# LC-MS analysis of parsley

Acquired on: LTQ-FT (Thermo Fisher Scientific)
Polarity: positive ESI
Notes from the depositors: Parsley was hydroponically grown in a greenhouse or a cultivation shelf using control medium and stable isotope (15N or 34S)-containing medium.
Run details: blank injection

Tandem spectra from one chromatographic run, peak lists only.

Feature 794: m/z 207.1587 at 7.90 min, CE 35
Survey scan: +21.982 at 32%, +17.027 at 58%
88.9335 22
100.9935 2
123.0686 2
133.0646 55
145.0590 26
151.0050 100
160.8401 3
165.9683 3
179.0669 4
189.1138 11
190.8743 3

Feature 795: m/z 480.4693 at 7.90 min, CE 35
388.9712 10
394.9314 9
411.0429 9
421.1496 30
434.1983 33
434.9472 33
438.6729 100
444.6955 18
453.3568 51
461.6828 15

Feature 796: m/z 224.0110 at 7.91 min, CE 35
152.1008 2
153.0120 6
178.0947 5
182.9281 100
200.8685 5
205.2323 3
206.0259 5
206.9682 44
208.1033 17

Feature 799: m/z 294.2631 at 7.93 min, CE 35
173.0376 2
249.0164 100
252.9920 4
276.0254 3

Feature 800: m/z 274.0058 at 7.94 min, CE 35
124.0503 17
163.0583 24
186.9303 25
195.8048 14
198.0330 15
203.0111 35
214.8963 22
218.1823 27
228.1428 34
232.9187 100
244.0408 36
252.9240 21
256.7983 27
259.1143 26

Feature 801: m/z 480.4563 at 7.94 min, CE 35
356.9852 36
376.1017 33
377.4409 21
381.7082 84
392.8165 10
394.9672 27
433.4492 23
439.8354 32
443.8823 18
462.4317 31
463.0395 45
471.4491 100

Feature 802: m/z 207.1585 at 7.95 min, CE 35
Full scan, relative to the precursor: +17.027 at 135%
88.9649 19
100.9258 2
123.0535 2
132.9590 56
145.0372 33
151.0290 100
160.9779 3
165.9243 3
189.0842 15

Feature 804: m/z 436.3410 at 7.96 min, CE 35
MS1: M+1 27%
149.0002 4
390.9308 100

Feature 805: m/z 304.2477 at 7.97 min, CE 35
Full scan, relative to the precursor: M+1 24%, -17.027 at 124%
199.1228 6
218.7929 3
222.8073 2
258.1381 10
258.9812 9
262.9045 90
263.8800 17
280.7846 14
281.8056 4
286.0483 20
286.9227 100

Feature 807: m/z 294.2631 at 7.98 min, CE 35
248.9894 100
252.9864 5
275.8704 4

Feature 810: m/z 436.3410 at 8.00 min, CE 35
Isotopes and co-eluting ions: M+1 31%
148.9670 5
278.9145 3
391.1604 100

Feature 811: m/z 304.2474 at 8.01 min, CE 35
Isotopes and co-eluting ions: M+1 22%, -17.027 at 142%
140.8855 4
198.7722 12
218.8431 4
228.1702 5
244.9641 7
258.0005 7
258.8474 14
262.7999 100
263.8892 17
276.1037 4
286.0600 27
286.8291 95
292.1360 3

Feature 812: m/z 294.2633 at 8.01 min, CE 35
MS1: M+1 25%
173.0424 4
249.1612 100
252.9084 4
276.0051 3

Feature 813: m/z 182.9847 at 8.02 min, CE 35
141.8347 100

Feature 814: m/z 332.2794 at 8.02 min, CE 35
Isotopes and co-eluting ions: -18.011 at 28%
172.1659 10
247.9443 22
253.7264 12
254.8454 34
255.9133 21
269.1109 15
273.7319 11
286.0656 10
287.2007 41
290.9813 88
291.8683 13
308.9957 8
313.9517 100
314.9558 33

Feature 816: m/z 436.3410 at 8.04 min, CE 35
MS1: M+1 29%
148.9816 2
390.9835 100

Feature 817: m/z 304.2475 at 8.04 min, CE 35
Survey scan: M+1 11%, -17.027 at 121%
198.9993 9
207.9979 2
218.8269 11
241.1039 5
245.0295 5
257.8105 6
259.0102 15
262.8946 87
263.8391 16
281.6891 3
285.9963 40
286.9390 100
288.9760 2
291.6826 2

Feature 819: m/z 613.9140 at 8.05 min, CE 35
268.0394 41
355.9958 99
358.4091 99
572.5627 92
586.8049 69
595.8018 78
597.2423 100

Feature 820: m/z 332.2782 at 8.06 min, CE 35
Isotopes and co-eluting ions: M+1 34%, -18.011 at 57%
168.8030 12
219.9462 21
226.9978 11
242.1856 14
253.9285 26
255.0700 19
259.0495 12
273.1614 29
286.7777 19
290.1771 46
290.8346 69
312.3162 22
314.0713 100
315.0764 42

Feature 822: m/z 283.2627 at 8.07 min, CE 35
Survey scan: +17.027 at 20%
94.9657 21
109.0538 21
121.0409 9
122.9667 6
135.0052 14
136.8414 6
149.1135 18
151.0721 6
165.1174 8
176.9360 6
240.9276 6
247.2724 45
265.1685 100
267.0652 11

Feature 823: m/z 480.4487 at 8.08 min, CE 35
259.2711 12
344.8656 28
367.2027 12
370.9146 13
394.7390 11
433.8519 15
435.2244 12
437.2513 21
439.4981 100
445.3836 25
452.7488 25
456.3787 12
462.0691 39
472.3507 13

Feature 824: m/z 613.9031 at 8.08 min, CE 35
342.1370 43
356.0269 29
357.2073 100
358.2612 70
409.1342 26
491.2729 52
569.7941 72
577.6189 62
597.2929 89

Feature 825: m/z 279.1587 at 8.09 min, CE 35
95.0036 7
148.9647 100
166.7937 28
194.7981 6
201.0068 10
221.2270 18
223.1080 8
233.1592 22
235.1775 7
242.7460 6
251.2521 8
260.8985 67
263.1400 9
272.9786 9

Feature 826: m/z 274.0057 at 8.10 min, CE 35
104.0414 14
105.8976 10
130.9684 14
147.0467 14
147.8860 10
158.1628 14
163.1117 56
175.0392 18
228.1029 31
229.1802 14
232.8904 73
255.0924 34
256.0060 100
257.0460 17

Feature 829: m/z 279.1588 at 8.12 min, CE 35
92.9905 2
94.8579 5
148.9843 22
155.0030 2
166.9329 13
200.9711 3
204.1519 6
204.7944 100
233.0413 8
236.8291 2
237.9123 9
243.2574 5
250.8329 2
261.0916 16

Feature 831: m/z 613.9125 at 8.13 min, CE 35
283.9796 20
319.1411 18
356.3954 22
357.0934 17
357.9221 33
373.1489 32
373.9755 61
472.8536 49
500.9311 20
554.7447 41
585.4449 100
589.9725 39
597.4295 69

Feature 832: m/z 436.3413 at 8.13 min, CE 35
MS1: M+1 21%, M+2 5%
260.9844 3
391.1823 15
392.1214 100
397.0102 2
401.7200 4
407.4482 3
419.2056 5

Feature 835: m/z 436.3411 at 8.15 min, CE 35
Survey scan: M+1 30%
391.2228 21
392.1374 100
395.8034 10
419.0449 5

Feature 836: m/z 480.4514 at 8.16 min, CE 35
151.0136 18
306.0213 26
393.3763 32
421.9193 12
434.1536 100
435.4065 25
436.4527 26
438.5105 28
439.1761 16
450.6940 26
462.5661 66

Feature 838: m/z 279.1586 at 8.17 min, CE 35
95.0313 7
124.8541 7
132.9030 6
135.0686 7
149.0054 100
166.8969 19
201.0777 5
221.2444 11
223.1080 6
232.8391 6
235.1081 15
238.1103 12
243.2622 11
261.1750 50

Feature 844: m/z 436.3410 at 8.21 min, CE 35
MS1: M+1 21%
149.0552 4
357.4189 2
390.7631 7
392.1110 100
419.1046 7

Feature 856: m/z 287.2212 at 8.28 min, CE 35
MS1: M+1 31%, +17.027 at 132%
162.9805 24
174.9444 60
184.9516 27
186.9500 20
199.0677 48
203.1731 13
222.9812 72
224.9407 71
229.0734 14
231.1883 26
245.1545 23
245.8995 100
269.1645 99
270.8599 30

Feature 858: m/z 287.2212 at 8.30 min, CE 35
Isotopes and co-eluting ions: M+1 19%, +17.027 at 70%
110.9716 33
123.1595 16
124.9563 31
162.9853 15
174.9344 35
186.9695 16
199.1187 41
202.1404 12
225.1514 61
245.8612 24
246.8691 13
259.2473 40
266.9508 17
268.9649 100

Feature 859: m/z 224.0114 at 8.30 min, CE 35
152.0614 4
153.1158 6
177.9832 3
182.8886 100
200.8881 7
206.1531 3
207.0322 41
208.0189 19

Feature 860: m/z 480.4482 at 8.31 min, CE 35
198.1183 21
217.1023 12
289.8125 21
365.3150 21
372.7327 34
383.3933 27
391.1853 36
421.3119 100
433.8799 63
438.1448 23
440.0616 38
452.2197 14
462.7010 48

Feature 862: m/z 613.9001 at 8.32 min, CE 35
269.1697 15
300.9492 19
335.1087 40
355.9165 56
356.9971 100
554.4624 23
572.6373 35
594.2513 56
595.3298 23

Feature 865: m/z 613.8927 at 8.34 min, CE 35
269.1682 28
358.0181 100
515.1298 12
539.2997 22
567.9537 76
577.8085 22
597.3173 17
598.9960 18

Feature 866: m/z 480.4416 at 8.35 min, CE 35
348.0894 17
420.8819 45
423.2722 21
433.5075 14
434.8867 44
439.7044 22
444.6519 9
456.4985 7
461.8750 11
462.9700 100
463.7361 8

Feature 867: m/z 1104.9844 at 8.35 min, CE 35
1024.4521 100
1086.6549 55

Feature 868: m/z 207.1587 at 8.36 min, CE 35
88.9114 26
122.9738 3
132.9791 65
145.0545 28
150.9601 100
162.8813 2
165.9604 3
179.0362 2
186.0892 3
188.9967 13

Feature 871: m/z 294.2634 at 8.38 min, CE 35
172.9051 3
248.9823 100
252.8427 4
276.0263 4

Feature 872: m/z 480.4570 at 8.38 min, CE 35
305.9099 31
318.8492 31
421.0778 69
435.0726 86
438.8462 26
455.5530 30
457.1274 21
460.1288 18
461.7132 95
463.1559 100
464.2388 55

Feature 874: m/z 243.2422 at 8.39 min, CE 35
152.9424 15
162.8394 6
169.0885 13
171.1459 7
173.0322 7
182.9329 11
197.0884 13
198.1403 100
199.1995 6
201.0709 15
201.9682 36
207.0826 12
225.0919 66
226.9654 8

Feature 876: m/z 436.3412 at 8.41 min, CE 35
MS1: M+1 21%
149.0399 2
278.9640 5
390.9845 100

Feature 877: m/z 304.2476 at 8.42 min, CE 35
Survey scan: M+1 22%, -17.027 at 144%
199.0070 15
211.0942 3
241.2478 6
258.9670 16
262.8095 79
263.8333 9
280.8683 8
285.8679 15
286.8478 100
298.2776 3

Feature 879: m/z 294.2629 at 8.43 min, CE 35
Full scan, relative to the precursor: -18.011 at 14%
249.1497 100
252.9799 2
276.0682 6

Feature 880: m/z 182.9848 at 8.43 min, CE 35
123.0339 2
141.9506 100

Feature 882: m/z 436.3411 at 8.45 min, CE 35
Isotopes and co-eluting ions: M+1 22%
149.0414 4
390.9028 100

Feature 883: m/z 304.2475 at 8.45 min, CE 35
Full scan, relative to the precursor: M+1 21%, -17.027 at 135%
111.8929 2
199.0367 11
231.9311 2
240.7541 2
245.1171 5
257.7990 3
259.0182 19
262.9044 57
263.8763 12
276.8693 3
280.6914 12
285.9052 25
286.7936 100

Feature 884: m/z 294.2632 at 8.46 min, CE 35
173.0822 2
249.0847 100
253.0080 2
276.0409 4

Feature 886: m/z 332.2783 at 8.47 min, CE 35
199.1638 15
229.1447 21
235.1946 11
254.0091 20
256.1082 11
273.1486 13
286.1229 16
290.8312 43
291.8874 29
301.6704 12
303.8891 29
309.0893 21
313.8352 100
314.9182 34

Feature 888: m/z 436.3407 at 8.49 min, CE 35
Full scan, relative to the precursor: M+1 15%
148.9903 7
259.9463 3
279.0252 3
390.3874 7
390.9917 100

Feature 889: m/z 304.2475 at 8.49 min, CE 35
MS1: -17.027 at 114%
167.1859 3
199.0791 15
218.9383 4
223.0622 3
244.7921 4
258.2329 8
259.0373 7
262.8750 55
263.8613 12
280.8910 20
286.1270 39
286.8275 100
291.7667 2

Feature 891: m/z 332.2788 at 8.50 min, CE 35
248.0931 6
251.0436 11
252.7470 5
254.9287 11
268.9594 8
273.1321 14
285.8637 9
287.1212 4
290.9732 35
292.0055 8
303.2590 6
313.9032 100
314.8357 18
316.0359 5

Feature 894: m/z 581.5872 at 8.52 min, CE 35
285.0775 24
449.4529 100
501.1384 55
501.7928 55
534.8301 41
536.1879 36
564.1655 69
564.7845 43

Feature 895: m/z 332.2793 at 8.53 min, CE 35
191.2406 7
223.0181 9
226.0490 10
227.0778 6
255.9750 14
273.1779 7
287.1485 30
288.7523 4
291.0122 23
291.8915 8
299.8097 11
309.8797 6
313.7440 100
314.7629 38

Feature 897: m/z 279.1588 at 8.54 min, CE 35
135.1597 2
145.1247 3
147.0315 4
149.0026 36
161.0109 2
167.0494 6
177.1435 4
204.7649 100
219.8642 4
233.0524 4
235.1164 3
238.2532 4
243.1822 4
261.0974 15

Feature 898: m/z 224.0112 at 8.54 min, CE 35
153.0197 6
177.9682 6
182.8618 100
200.9466 7
207.0101 48
208.1047 14
209.9012 3

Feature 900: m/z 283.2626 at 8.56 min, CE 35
92.9796 6
94.9989 20
109.0657 6
121.0720 13
123.0721 10
135.0149 13
149.0664 20
151.1463 6
163.1498 14
177.2045 12
241.1856 7
247.2051 59
265.2914 100
267.0059 20

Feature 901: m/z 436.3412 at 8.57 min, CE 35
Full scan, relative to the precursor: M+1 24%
391.2849 39
392.1212 100
396.0580 6
413.9052 2

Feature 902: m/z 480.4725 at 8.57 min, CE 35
306.1288 48
327.0143 57
328.9260 22
354.3388 46
358.1138 25
376.0161 38
381.0148 59
422.1072 100
439.9535 89
452.8025 43
460.4482 56
461.9522 27
462.9143 64
464.8474 27

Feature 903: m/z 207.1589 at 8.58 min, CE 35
89.0060 21
107.0542 2
118.9557 3
132.9679 55
145.0814 36
151.0168 100
160.9668 4
165.0901 2
165.9196 5
189.1291 13

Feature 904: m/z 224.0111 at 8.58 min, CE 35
152.0185 4
153.0726 7
178.0841 8
182.8363 100
204.0050 3
207.0811 46
208.0517 26

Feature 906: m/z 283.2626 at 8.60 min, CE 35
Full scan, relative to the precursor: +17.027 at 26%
95.0421 18
109.0579 13
121.0177 9
123.0114 6
135.0575 21
149.0739 11
151.0385 8
163.1533 9
177.2214 6
241.0655 7
241.9926 9
247.2392 43
265.1557 100
266.9958 7

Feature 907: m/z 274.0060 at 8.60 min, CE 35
149.0784 41
177.0648 28
189.1390 24
215.0933 46
217.2460 74
228.0350 80
231.2127 21
233.1830 89
236.9849 28
245.8347 33
251.1924 34
254.9845 100
256.0865 92
259.0317 36

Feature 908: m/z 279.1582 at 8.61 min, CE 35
95.0642 4
109.1506 2
149.0421 38
166.9090 8
181.0302 2
193.1480 3
201.1333 5
204.8116 100
207.1561 3
217.9176 2
221.1799 4
236.2137 3
243.0891 4
261.1873 23

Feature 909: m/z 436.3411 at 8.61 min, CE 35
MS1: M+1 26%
148.9111 2
391.0113 18
392.0023 100
419.9724 2

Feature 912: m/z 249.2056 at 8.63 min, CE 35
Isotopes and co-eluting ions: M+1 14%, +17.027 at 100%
100.9527 6
114.8958 29
117.0197 13
133.0063 2
172.9791 100
175.0032 9
191.1648 2
193.1592 3
230.9485 9

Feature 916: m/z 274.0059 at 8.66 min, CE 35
149.0979 67
162.9710 37
168.8262 20
175.1511 19
176.0275 17
177.0586 51
202.9979 33
212.0805 24
215.0077 46
217.2024 27
230.0735 16
232.7568 60
256.2894 100
257.2201 24

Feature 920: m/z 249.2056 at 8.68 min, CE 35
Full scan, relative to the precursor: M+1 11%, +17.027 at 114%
100.9040 4
115.0076 25
116.9607 11
172.9432 100
175.0403 8
193.1015 3
230.9095 9

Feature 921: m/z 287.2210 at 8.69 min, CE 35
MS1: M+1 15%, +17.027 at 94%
124.9950 30
163.0768 15
174.8451 21
189.1124 22
199.1064 12
213.2056 19
223.0399 39
225.1761 22
231.1622 15
245.2411 22
246.1144 16
269.0915 100
270.0758 64
270.7473 12

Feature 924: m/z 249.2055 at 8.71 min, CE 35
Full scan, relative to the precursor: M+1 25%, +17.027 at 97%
100.9680 7
115.0335 27
116.8635 14
172.9657 100
174.1972 2
174.9745 7
193.1485 3
203.0991 3
231.0203 7

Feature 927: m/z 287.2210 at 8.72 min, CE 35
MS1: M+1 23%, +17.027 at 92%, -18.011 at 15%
110.9591 24
124.8572 25
162.9805 16
174.9509 43
199.1837 20
223.0363 35
225.0304 71
227.9262 18
241.1851 15
246.0334 61
247.1113 10
269.0659 100
269.9643 20
276.7323 11

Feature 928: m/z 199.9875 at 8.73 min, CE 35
110.9373 4
158.8888 100
183.0314 2

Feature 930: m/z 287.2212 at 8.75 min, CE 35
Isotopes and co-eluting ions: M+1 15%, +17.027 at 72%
124.8737 32
162.9513 31
174.9197 100
186.9520 24
199.1149 27
213.2110 16
222.9791 53
225.0641 94
227.1273 18
231.2216 32
241.0262 18
245.8092 65
247.0648 18
269.2656 91

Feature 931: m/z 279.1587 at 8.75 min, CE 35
148.9797 39
164.9254 2
166.9966 11
204.9212 100
221.1291 3
223.0219 3
233.1332 9
237.1426 6
238.0816 4
243.2255 5
251.1844 2
261.0581 20

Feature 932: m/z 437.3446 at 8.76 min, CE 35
148.8552 7
253.1205 3
357.7910 2
391.3562 44
392.0211 100
395.4453 3
396.1617 3
397.1336 3
399.7554 3
418.8367 5

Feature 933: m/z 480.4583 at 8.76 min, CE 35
323.8611 38
345.7577 67
394.4349 51
403.9760 100
407.1007 42
434.0321 78
434.6930 55
436.9167 42
437.7602 82
438.4568 70
444.0664 60
452.8169 46
461.9995 50
462.9724 38

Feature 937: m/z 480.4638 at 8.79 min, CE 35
393.2860 94
416.9868 100
417.7231 23
420.4633 50
433.8565 50
445.1075 39
461.7880 46

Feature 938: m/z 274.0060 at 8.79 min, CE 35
163.0932 26
177.1185 22
178.0442 29
190.8073 32
192.2051 16
203.2498 23
214.8743 37
217.2325 24
229.9731 26
232.1459 17
232.9171 100
239.1082 29
248.0117 16
255.2915 67

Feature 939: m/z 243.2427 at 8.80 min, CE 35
87.0889 2
130.8473 3
135.0970 3
141.8385 8
153.0203 4
161.0718 2
170.9778 3
182.9968 6
197.0553 3
198.2067 100
201.1185 14
202.0772 30
215.1633 4
225.1435 64

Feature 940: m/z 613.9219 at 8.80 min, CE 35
222.0768 28
222.9684 15
279.1236 25
358.1877 54
359.4402 52
567.5402 45
595.7733 100
597.4557 62

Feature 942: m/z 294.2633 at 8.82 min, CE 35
248.9926 100
252.9360 3
275.8951 3

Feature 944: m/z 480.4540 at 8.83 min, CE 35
195.1270 46
367.9349 36
383.8971 21
407.4273 18
421.2590 38
435.0088 32
439.0588 100
461.8493 99
462.9488 23

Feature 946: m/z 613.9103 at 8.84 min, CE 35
357.3316 100
358.2471 45
359.0489 27
376.7706 22
496.1855 13
525.9075 50
570.7026 18
586.3029 17
595.8608 41

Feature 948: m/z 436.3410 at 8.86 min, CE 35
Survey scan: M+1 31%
148.9776 3
260.3139 2
278.9656 2
391.1192 100

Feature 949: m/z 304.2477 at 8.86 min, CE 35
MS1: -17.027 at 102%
199.2006 9
244.0933 2
258.2249 4
258.9791 8
260.7339 3
262.8619 51
263.9727 9
280.8469 15
283.7960 4
285.9989 35
286.8622 100

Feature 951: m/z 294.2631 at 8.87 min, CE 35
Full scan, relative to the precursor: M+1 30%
173.0704 3
249.0595 100
252.9934 4
275.9906 3

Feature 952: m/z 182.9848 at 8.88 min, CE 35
141.8663 100

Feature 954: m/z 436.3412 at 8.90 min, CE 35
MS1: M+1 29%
148.9129 6
279.0730 3
391.1310 100

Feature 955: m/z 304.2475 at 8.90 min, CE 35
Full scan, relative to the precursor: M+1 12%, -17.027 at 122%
166.1179 2
199.1921 8
218.8794 5
241.0157 5
258.0856 5
258.8586 10
262.8599 62
263.9041 15
274.1463 5
276.9661 5
280.8325 10
286.0739 44
286.8573 100
289.8675 5
